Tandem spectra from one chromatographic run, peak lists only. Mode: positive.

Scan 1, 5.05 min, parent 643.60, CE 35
412.97 4
414.01 5
526.03 26
526.99 56
527.93 100
528.89 82
529.86 28
530.80 23
596.67 34
597.77 11
613.06 5

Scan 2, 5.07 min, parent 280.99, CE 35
239.85 100
257.61 8

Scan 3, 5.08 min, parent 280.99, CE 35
239.79 100
257.61 8

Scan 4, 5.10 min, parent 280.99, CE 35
239.87 100
257.56 9

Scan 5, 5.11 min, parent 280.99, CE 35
239.80 100
257.61 8

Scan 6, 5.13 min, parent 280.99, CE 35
239.82 100
257.60 9

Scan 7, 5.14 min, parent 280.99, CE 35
239.85 100
257.49 11

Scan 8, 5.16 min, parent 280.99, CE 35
239.88 100
257.62 9

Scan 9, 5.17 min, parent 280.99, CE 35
239.84 100
257.52 9

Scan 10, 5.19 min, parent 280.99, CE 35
239.86 100
257.64 8

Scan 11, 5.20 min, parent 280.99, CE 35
239.84 100
257.57 9

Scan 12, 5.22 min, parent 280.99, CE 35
239.79 100
257.58 8

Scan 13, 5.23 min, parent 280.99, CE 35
239.81 100
257.68 9

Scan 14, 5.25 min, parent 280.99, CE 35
239.78 100
257.48 10

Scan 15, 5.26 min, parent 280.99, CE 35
239.85 100
257.50 10

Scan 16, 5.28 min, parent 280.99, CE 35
239.89 100
257.59 7

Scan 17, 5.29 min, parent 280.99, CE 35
239.81 100
257.63 8

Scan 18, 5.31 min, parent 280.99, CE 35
239.85 100
257.52 10

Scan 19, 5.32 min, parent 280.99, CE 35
239.78 100
257.62 8

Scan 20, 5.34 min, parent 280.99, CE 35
239.78 100
257.59 9

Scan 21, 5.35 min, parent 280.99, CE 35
239.85 100
257.69 9

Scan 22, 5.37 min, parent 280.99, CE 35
239.79 100
257.77 7

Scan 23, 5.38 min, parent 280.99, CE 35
239.79 100
257.55 9

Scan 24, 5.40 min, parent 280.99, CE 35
239.86 100
257.66 9

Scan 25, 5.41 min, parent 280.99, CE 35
239.83 100
257.52 10

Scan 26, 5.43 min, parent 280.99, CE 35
239.84 100
257.54 8

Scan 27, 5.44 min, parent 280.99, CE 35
239.78 100
257.60 8

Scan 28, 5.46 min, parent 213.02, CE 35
166.83 100
171.88 10

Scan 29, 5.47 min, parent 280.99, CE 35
239.80 100
257.52 10

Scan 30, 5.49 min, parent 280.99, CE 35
239.82 100
257.64 9

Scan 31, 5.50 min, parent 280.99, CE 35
239.86 100
257.63 8

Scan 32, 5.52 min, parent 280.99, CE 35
239.82 100
257.54 9

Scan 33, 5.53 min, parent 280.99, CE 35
239.82 100
257.71 8

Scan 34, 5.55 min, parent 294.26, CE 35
248.99 100
250.01 10

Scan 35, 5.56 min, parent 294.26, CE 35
249.06 100
250.06 10

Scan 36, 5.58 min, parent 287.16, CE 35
199.33 25
230.31 17
239.79 100
240.90 64
241.85 47
244.80 39
245.95 41
257.41 21
264.12 29
264.92 20
265.76 57
267.95 51
269.19 38
277.86 14

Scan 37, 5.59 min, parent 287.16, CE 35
113.22 13
124.88 17
174.04 17
240.02 100
241.21 17
242.07 22
245.16 72
255.25 15
257.28 25
259.05 29
260.91 13
265.67 67
269.18 49
269.93 19

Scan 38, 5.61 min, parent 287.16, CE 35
163.25 45
198.93 11
201.95 12
211.32 24
226.47 20
240.06 46
240.85 87
246.35 73
258.96 15
262.04 55
263.61 60
268.08 41
269.19 38
275.37 100

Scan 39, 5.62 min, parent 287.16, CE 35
122.84 13
195.08 21
199.19 100
240.30 18
245.77 15

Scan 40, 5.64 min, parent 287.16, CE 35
101.80 26
138.45 23
162.79 39
176.75 16
239.75 100
244.84 30
247.25 62
268.37 59

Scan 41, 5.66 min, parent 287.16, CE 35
111.28 100
159.25 75
267.75 18
269.11 43

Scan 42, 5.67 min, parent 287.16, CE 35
199.20 38
237.18 100
269.11 45

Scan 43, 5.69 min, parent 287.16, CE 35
186.96 100

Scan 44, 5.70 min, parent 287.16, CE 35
122.94 100
198.94 49
201.10 82
204.01 41
243.09 45

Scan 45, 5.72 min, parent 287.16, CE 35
122.89 44
199.16 27
213.02 100

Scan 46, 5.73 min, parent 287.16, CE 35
114.83 38
201.19 42
212.95 100
219.10 14

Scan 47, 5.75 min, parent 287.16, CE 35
123.06 9
200.89 20
201.50 12
212.90 100

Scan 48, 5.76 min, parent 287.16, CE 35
115.02 40
117.13 32
118.96 11
200.70 6
212.86 100
214.96 22

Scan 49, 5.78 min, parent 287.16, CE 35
199.07 6
200.79 17
203.00 10
207.16 12
212.98 100
215.15 13
218.97 5
268.77 21

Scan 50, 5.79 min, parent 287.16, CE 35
94.83 5
106.98 6
115.02 10
116.93 14
122.96 5
198.84 10
202.92 11
207.96 19
212.97 100
218.93 14
225.18 4
240.95 13
269.03 7

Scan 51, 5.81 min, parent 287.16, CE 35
114.68 16
116.93 24
118.82 7
175.03 10
200.83 18
202.77 6
212.89 100
224.64 9
268.95 13

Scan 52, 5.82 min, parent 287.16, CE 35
107.11 11
114.99 19
117.02 31
118.88 28
122.80 38
175.01 6
188.83 11
206.80 35
212.87 100
219.04 26
227.06 26
242.94 44
268.87 47
269.86 28

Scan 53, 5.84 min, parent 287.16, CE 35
114.73 9
116.76 21
118.92 11
124.76 4
189.29 21
200.94 47
202.85 22
206.86 19
211.04 9
212.89 41
219.05 8
227.16 13
242.28 6
268.97 100

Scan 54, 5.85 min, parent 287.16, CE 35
106.84 29
114.91 30
117.03 30
118.85 16
189.00 17
200.85 64
202.13 19
202.89 32
213.01 70
219.06 18
248.01 18
249.95 14
268.88 100
269.82 17

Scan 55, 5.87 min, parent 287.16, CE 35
106.87 18
116.85 35
118.75 22
189.07 22
200.72 15
202.96 26
206.56 20
212.97 19
219.12 57
225.10 16
241.05 14
247.96 25
249.08 13
268.93 100

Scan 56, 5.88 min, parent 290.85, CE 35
206.85 100

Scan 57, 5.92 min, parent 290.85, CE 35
206.84 100

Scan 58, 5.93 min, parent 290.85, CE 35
206.83 100

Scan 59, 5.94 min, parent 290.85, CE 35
206.78 100

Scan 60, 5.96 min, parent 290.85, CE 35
206.84 100

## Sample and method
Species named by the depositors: Arabidopsis thaliana
Instrument: LTQ-FT (Thermo Fisher Scientific)
This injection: organism: Arabidopsis thaliana; tissue: culture cell; ecotype: T87
Study: Arabidopsis thaliana T87 culture cell metabolite analysis
Repository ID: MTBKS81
